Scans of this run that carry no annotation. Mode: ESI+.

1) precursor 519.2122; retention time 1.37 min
188.070	1.00
205.097	0.79
337.103	0.29
189.074	0.09
206.089	0.08
471.165	0.08
294.076	0.06
338.106	0.06
267.163	0.05
478.111	0.05

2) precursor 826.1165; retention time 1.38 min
622.027	1.00
205.098	0.24
623.035	0.12
188.069	0.09

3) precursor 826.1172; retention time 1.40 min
622.028	1.00
205.097	0.25
623.037	0.20
188.066	0.17
540.004	0.05

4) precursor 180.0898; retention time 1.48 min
171.086	1.00
180.089	0.65
162.078	0.07
135.053	0.06
165.053	0.05
125.091	0.04

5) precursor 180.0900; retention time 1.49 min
171.085	1.00
180.089	0.67
125.094	0.09
135.054	0.09
124.044	0.07
162.075	0.04

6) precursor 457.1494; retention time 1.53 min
315.045	1.00
297.033	0.55
279.023	0.15
298.046	0.13
316.059	0.13
199.063	0.11
223.991	0.10
455.181	0.10
229.121	0.10
304.280	0.09

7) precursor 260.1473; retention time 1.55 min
180.090	1.00
171.085	0.56
143.105	0.21
132.099	0.16
217.071	0.10
198.110	0.09
243.033	0.09
86.091	0.08
125.093	0.08
199.062	0.06

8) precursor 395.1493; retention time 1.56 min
233.080	1.00
183.098	0.15
217.077	0.12
359.168	0.11
253.055	0.09
395.152	0.09
255.051	0.08
139.005	0.06
340.138	0.06
337.105	0.06

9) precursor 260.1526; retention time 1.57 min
180.089	1.00
143.104	0.51
171.085	0.40
132.098	0.35
125.095	0.25
86.093	0.19
217.073	0.16
189.991	0.09
199.063	0.08
203.044	0.07

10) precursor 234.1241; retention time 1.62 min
190.142	1.00
161.026	0.40
118.042	0.34
143.102	0.34
101.058	0.31
192.969	0.31
96.077	0.29
232.100	0.29
86.091	0.28
88.102	0.28

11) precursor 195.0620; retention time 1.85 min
195.063	1.00
184.070	0.11
139.022	0.09
149.092	0.08
174.034	0.08
157.951	0.08
157.020	0.07
136.928	0.06
147.971	0.06
170.970	0.06

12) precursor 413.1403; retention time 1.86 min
413.141	1.00
225.111	0.17
255.050	0.12
216.063	0.08
241.100	0.08
301.345	0.07
308.159	0.07
296.038	0.06
231.115	0.06
253.116	0.06

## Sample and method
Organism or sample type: Homo sapiens
Acquired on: maXis
Study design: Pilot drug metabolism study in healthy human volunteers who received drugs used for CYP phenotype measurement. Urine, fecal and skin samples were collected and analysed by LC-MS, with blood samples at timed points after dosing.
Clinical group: healthy
Material: skin
Project: DrugMetabolism
